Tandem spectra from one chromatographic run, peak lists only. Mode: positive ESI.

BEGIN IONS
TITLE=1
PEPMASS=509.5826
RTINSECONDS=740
123.104 432
164.128 432
219.028 401
243.242 371
253.298 422
262.993 371
292.164 505
295.786 360
325.785 484
343.807 443
348.002 432
353.326 412
371.337 556
381.996 381
385.205 463
389.244 432
401.284 412
422.437 463
439.363 381
441.285 381
441.529 999
454.012 412
466.700 381
466.740 422
467.740 412
490.054 401
492.057 484
507.692 824
END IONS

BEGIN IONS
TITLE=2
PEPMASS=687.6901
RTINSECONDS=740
134.090 221
148.152 216
160.050 226
349.375 482
361.307 216
376.445 226
377.424 251
409.489 226
422.363 246
424.305 256
424.518 226
429.474 221
431.487 325
432.496 418
433.507 207
443.479 216
461.532 300
561.693 216
596.431 295
617.785 531
618.797 694
619.784 212
621.781 231
684.862 256
684.973 305
685.782 999
685.841 448
686.073 305
END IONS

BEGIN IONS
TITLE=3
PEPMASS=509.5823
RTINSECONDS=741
105.133 478
227.073 532
251.284 500
305.047 445
316.956 391
320.171 478
396.275 402
448.027 434
454.007 413
454.048 554
468.676 391
489.297 576
490.050 565
506.668 510
506.823 456
507.687 999
507.747 673
507.815 369
END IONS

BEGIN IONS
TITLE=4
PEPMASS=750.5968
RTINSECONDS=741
227.066 59
439.956 36
447.370 34
449.398 33
491.448 34
545.659 39
545.696 38
589.524 34
617.784 45
631.466 33
644.116 38
652.887 38
657.848 34
685.830 41
693.700 52
694.702 92
695.702 70
696.701 36
709.617 39
709.739 999
710.530 60
710.743 565
711.736 493
711.859 38
712.743 360
713.748 75
747.235 35
748.220 58
END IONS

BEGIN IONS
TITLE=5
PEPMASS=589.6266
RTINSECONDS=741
173.215 190
178.172 284
201.054 190
235.254 214
247.314 209
250.036 186
253.002 186
289.320 190
302.341 237
307.343 242
321.023 190
326.313 200
341.085 200
363.426 214
444.935 190
494.760 190
519.741 209
528.716 209
529.697 190
545.655 270
550.763 218
554.657 190
554.836 195
573.284 251
574.768 246
575.761 190
586.883 260
587.760 999
END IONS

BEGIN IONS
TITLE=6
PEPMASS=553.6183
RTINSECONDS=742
149.171 322
152.153 409
237.219 354
275.318 291
279.327 299
297.312 322
297.348 338
325.383 299
326.373 338
337.169 378
353.087 496
357.255 378
360.812 322
390.372 409
413.414 370
420.998 331
421.108 456
441.510 322
450.720 346
506.954 291
508.797 519
510.564 291
519.093 307
521.708 449
549.675 299
551.687 700
551.738 999
551.907 362
END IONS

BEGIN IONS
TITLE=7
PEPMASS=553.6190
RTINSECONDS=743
92.097 350
155.156 400
159.046 440
164.968 460
186.180 410
227.289 420
241.095 500
285.284 370
297.323 370
325.371 310
352.981 370
378.440 570
379.405 380
418.974 479
469.189 360
508.805 650
520.118 410
537.874 370
550.732 360
550.898 999
551.621 680
551.678 619
551.732 629
551.862 430
551.907 390
END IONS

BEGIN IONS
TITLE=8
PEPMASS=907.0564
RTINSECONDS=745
159.042 132
227.064 999
228.068 183
265.328 117
295.072 103
295.093 134
301.361 125
306.317 106
355.379 106
361.409 117
363.104 229
431.133 106
441.523 103
494.814 99
499.147 163
520.512 101
532.516 110
574.351 101
585.743 103
616.768 108
631.811 207
635.194 136
673.773 101
703.217 178
771.233 152
772.248 139
905.028 134
907.057 202
END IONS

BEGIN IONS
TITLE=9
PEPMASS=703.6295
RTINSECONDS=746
48.066 106
159.042 640
227.065 999
363.105 455
419.450 117
431.128 962
432.122 144
442.472 104
461.453 106
467.546 96
494.797 100
495.514 138
499.152 125
534.656 100
548.675 106
567.169 225
569.794 115
631.714 100
632.808 119
633.821 154
634.720 106
635.199 104
679.744 113
700.868 138
700.933 163
701.136 100
701.850 246
701.887 290
END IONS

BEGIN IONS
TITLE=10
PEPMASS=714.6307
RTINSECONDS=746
111.146 419
201.157 547
203.218 452
212.132 401
227.061 803
301.367 495
308.341 401
311.333 444
337.344 666
375.449 419
385.415 461
431.488 376
495.817 384
518.687 393
520.618 376
577.676 427
613.786 811
618.755 478
623.555 401
645.782 564
646.813 384
647.810 529
648.813 564
649.829 419
680.642 521
698.874 393
711.870 999
712.878 640
END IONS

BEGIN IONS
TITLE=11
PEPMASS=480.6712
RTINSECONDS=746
163.020 538
357.408 553
394.259 615
429.329 692
441.516 999
446.215 599
450.464 584
478.483 584
END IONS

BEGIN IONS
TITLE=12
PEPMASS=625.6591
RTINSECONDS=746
131.148 149
194.085 198
217.037 183
227.168 175
253.269 160
278.318 156
299.350 152
317.323 179
317.368 999
328.333 168
333.400 164
341.378 172
353.081 172
367.440 183
370.435 168
373.422 347
383.466 179
423.101 160
444.530 156
520.752 156
522.862 191
571.610 187
589.783 156
622.781 240
622.813 427
623.589 152
623.718 271
623.778 587
END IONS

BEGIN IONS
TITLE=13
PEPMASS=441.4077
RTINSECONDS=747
135.118 85
153.130 114
175.012 105
206.974 85
224.214 90
236.242 87
243.046 87
257.300 114
273.340 85
277.284 96
301.725 94
307.039 99
315.316 150
317.324 81
328.312 99
349.705 125
371.347 213
373.049 92
380.402 103
387.435 121
404.749 81
406.421 110
406.919 92
425.060 92
438.724 974
439.017 81
439.531 103
439.724 999
END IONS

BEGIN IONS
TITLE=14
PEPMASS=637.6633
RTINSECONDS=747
146.189 91
159.044 341
160.050 98
209.243 96
215.200 219
227.065 456
281.233 91
295.100 109
295.341 102
313.326 91
347.427 113
363.110 999
366.453 91
382.432 106
422.478 106
431.132 445
432.130 167
434.478 96
460.463 93
499.150 202
539.880 93
567.652 102
621.783 89
630.826 96
634.791 436
635.634 96
635.790 282
635.840 109
END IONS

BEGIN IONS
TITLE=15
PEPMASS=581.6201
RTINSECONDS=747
201.155 361
203.208 361
208.110 470
216.182 344
262.312 394
318.084 361
326.378 352
327.238 336
340.423 420
380.138 336
399.463 369
407.473 344
408.660 361
448.127 453
503.120 378
508.798 394
513.659 394
525.795 336
536.847 881
559.601 369
578.693 352
578.742 738
578.784 386
578.887 352
579.648 344
579.723 462
579.756 999
579.957 520
END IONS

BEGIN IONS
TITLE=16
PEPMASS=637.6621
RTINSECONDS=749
149.170 144
159.042 515
185.232 127
204.117 122
205.182 119
215.194 170
227.066 999
243.205 125
247.286 144
251.287 122
276.255 153
289.270 119
295.084 204
321.338 119
351.395 116
363.109 501
364.108 195
431.134 679
509.617 116
540.057 150
599.803 142
608.685 116
618.716 119
618.835 136
634.802 297
634.848 116
635.645 249
635.784 371
END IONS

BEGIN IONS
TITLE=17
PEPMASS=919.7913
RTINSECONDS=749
159.042 208
227.064 480
363.123 182
431.132 230
476.472 279
502.706 178
521.476 211
533.489 201
536.514 201
549.490 208
566.494 246
568.804 188
591.554 237
608.547 282
609.575 315
610.551 234
641.617 195
689.683 178
843.929 509
844.941 256
871.942 211
903.982 957
904.995 999
917.005 204
917.125 198
918.005 243
918.077 195
918.123 198
END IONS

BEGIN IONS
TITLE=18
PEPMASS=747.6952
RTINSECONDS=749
693.710 37
709.741 999
710.745 409
711.742 289
END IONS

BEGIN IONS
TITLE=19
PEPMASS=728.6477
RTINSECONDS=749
148.126 232
153.127 209
159.046 250
184.149 236
274.319 200
290.351 204
296.290 268
383.419 218
416.403 245
458.484 236
476.456 999
478.480 209
492.386 218
497.710 282
499.150 263
541.659 223
593.748 268
595.724 227
628.789 245
660.913 213
672.769 413
680.039 223
685.786 559
686.782 600
703.211 259
725.890 245
726.734 204
726.915 282
END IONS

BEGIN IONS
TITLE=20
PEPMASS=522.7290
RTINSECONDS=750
183.114 450
184.985 400
214.812 390
223.205 460
225.206 450
251.919 400
271.311 829
273.222 410
288.248 510
321.034 649
367.240 380
370.088 400
405.480 370
437.531 440
449.669 529
454.907 430
482.589 400
499.146 370
508.799 380
508.862 479
520.095 400
520.698 619
520.840 999
522.722 400
END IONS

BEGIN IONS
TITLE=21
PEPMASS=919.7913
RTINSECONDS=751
159.046 127
227.063 253
476.459 225
477.438 118
503.653 159
508.498 124
531.471 109
536.512 219
549.489 159
591.555 112
607.574 131
609.545 336
609.585 131
622.598 156
623.592 133
628.555 157
642.587 120
825.904 109
843.935 317
844.932 349
845.942 159
871.957 124
872.955 114
873.954 131
903.987 999
904.989 519
905.994 238
918.013 122
END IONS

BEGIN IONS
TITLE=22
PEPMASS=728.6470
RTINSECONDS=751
91.027 417
159.042 582
181.222 519
227.061 999
229.028 370
273.324 401
277.327 401
317.378 393
318.379 456
321.021 378
353.069 370
423.028 456
427.392 370
461.029 385
462.455 401
474.562 440
476.458 637
477.450 503
529.694 393
590.153 370
657.841 409
672.773 370
680.886 362
698.837 472
725.860 543
726.824 425
726.923 590
727.062 401
END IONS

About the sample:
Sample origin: Cyanobacteria
MS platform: maXis
Preparation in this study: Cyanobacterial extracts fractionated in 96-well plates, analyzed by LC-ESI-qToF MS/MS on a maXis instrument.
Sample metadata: method: LC-ESI-qToF MS/MS, maXis
Dataset: Cyanobacteria
Repository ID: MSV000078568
